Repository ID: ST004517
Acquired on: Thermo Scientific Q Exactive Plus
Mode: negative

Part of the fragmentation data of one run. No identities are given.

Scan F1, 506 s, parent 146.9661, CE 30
m/z:
61.988 70.391 87.925 102.948
Abundance:
1000 31 39 143

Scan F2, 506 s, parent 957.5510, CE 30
m/z:
540.990 676.632 772.834 951.877
Abundance:
708 1000 761 748

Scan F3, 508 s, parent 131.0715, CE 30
m/z:
63.111 75.062 84.326
Abundance:
807 802 1000

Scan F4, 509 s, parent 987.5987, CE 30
m/z:
126.979 138.846 383.231 444.899 550.911 772.234
Abundance:
908 735 834 911 822 1000

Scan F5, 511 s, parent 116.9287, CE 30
m/z:
52.124 65.867 97.439 104.515
Abundance:
737 747 1000 948

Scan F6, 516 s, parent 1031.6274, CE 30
m/z:
211.811 306.818 588.176 599.221 998.592
Abundance:
686 764 791 1000 803

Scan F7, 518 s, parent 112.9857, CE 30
m/z:
54.288 55.010 61.172 66.789 68.301 97.436 97.441 97.908
Abundance:
228 219 245 225 1000 310 443 252

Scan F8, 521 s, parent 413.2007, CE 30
m/z:
96.960 413.201
Abundance:
365 1000

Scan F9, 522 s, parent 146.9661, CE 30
m/z:
61.021 61.988 70.970 87.925 90.934 102.949 123.947
Abundance:
21 1000 22 71 36 175 36

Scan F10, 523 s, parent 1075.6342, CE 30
m/z:
91.940 97.439 147.992 235.948
Abundance:
834 1000 801 772

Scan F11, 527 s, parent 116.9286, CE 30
m/z:
51.298 52.558 54.036 55.838 67.988 79.749 97.441
Abundance:
139 166 141 137 1000 151 529

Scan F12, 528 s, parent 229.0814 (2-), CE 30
m/z:
52.155 69.053 69.056 72.993 75.009 85.953 96.960 108.817 185.118 229.081 243.934 383.154 384.156
Abundance:
19 38 31 62 49 19 149 20 77 1000 21 212 29

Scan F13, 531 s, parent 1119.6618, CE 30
m/z:
111.881 506.463 532.579 634.147 772.662 822.099
Abundance:
612 831 713 769 1000 864

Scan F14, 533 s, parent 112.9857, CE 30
m/z:
101.718
Abundance:
1000

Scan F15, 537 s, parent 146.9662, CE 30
m/z:
58.959 61.988 87.925 102.949 123.946
Abundance:
31 1000 37 117 39

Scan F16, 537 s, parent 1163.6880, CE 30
m/z:
150.814 185.126 220.164 290.716 368.801 761.861 772.612 824.598 878.309 932.503
Abundance:
686 630 600 610 682 675 889 875 875 1000

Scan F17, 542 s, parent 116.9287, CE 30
m/z:
51.814 52.754 57.276 63.802 72.051
Abundance:
890 854 1000 970 997

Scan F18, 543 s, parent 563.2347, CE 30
m/z:
61.988 131.094 135.001 201.023 228.048 236.037
Abundance:
1000 535 660 570 579 581

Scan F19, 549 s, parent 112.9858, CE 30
m/z:
61.055 65.665 77.018 87.848 91.216
Abundance:
953 902 871 1000 794

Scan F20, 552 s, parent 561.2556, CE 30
m/z:
59.014 61.029 105.056 121.029 122.033 263.104 561.255
Abundance:
57 28 43 1000 33 20 761

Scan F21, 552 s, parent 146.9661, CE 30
m/z:
61.988 87.925 102.949 123.946
Abundance:
1000 44 105 20

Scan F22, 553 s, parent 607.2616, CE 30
m/z:
61.988 70.934 277.060 451.534 565.598
Abundance:
1000 733 778 871 839

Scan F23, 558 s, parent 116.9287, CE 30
m/z:
72.005 80.940 112.004
Abundance:
921 1000 881

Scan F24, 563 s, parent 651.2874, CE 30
m/z:
52.968 61.988 124.131 139.137 144.007 158.989 194.115 289.157
Abundance:
552 1000 516 513 498 581 561 546

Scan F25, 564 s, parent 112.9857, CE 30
m/z:
51.245 99.738 110.703
Abundance:
1000 891 963

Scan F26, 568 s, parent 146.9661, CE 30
m/z:
61.988 87.925 90.934 102.949
Abundance:
1000 57 29 111

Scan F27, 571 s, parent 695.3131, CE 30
m/z:
86.912 122.966 363.130 611.283
Abundance:
471 428 1000 683

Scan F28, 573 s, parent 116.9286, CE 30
m/z:
80.442 91.496 106.786
Abundance:
1000 912 956

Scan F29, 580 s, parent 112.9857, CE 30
m/z:
58.495 60.274 73.285 79.614
Abundance:
1000 879 787 945

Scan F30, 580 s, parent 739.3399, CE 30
m/z:
57.985 60.916 62.063 64.087 68.099 76.884 91.897 228.797 312.104 364.942 458.508 597.801
Abundance:
201 194 190 195 1000 184 240 208 196 240 201 199

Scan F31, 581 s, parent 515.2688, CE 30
m/z:
57.251 57.255 67.850 67.854 96.960 97.440 127.000 515.268
Abundance:
16 56 19 27 236 25 5 1000

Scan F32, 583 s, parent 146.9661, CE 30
m/z:
58.959 61.988 87.925 102.949 123.946
Abundance:
24 1000 49 139 30

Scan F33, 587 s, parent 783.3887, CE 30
m/z:
110.932 222.813 267.986 562.764 772.536
Abundance:
566 1000 748 713 952

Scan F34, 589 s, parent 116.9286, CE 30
m/z:
50.995 58.463 73.746 91.535 95.589 112.799
Abundance:
750 773 826 1000 796 794

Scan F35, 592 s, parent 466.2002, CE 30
m/z:
57.029 109.853 122.061 151.094 154.062 196.102 240.127 255.150 255.178 256.155 263.981 299.141 343.131 344.135 422.210 466.197
Abundance:
25 28 157 28 47 28 101 1000 27 38 30 97 459 61 81 383

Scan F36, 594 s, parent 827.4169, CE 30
m/z:
70.046 195.210 222.925 443.038 471.213 772.503
Abundance:
615 581 743 692 609 1000

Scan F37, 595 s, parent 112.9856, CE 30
m/z:
75.490 81.515
Abundance:
1000 879

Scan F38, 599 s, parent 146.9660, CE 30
m/z:
61.988 87.925 90.933 102.949
Abundance:
1000 31 20 99

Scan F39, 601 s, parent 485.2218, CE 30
m/z:
53.913 53.916 61.989 67.931 67.936 96.960 98.956 120.012 485.221
Abundance:
30 53 15 44 47 418 14 16 1000

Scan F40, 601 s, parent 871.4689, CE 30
m/z:
68.971 79.012 257.074 260.182 772.564
Abundance:
813 840 1000 819 960
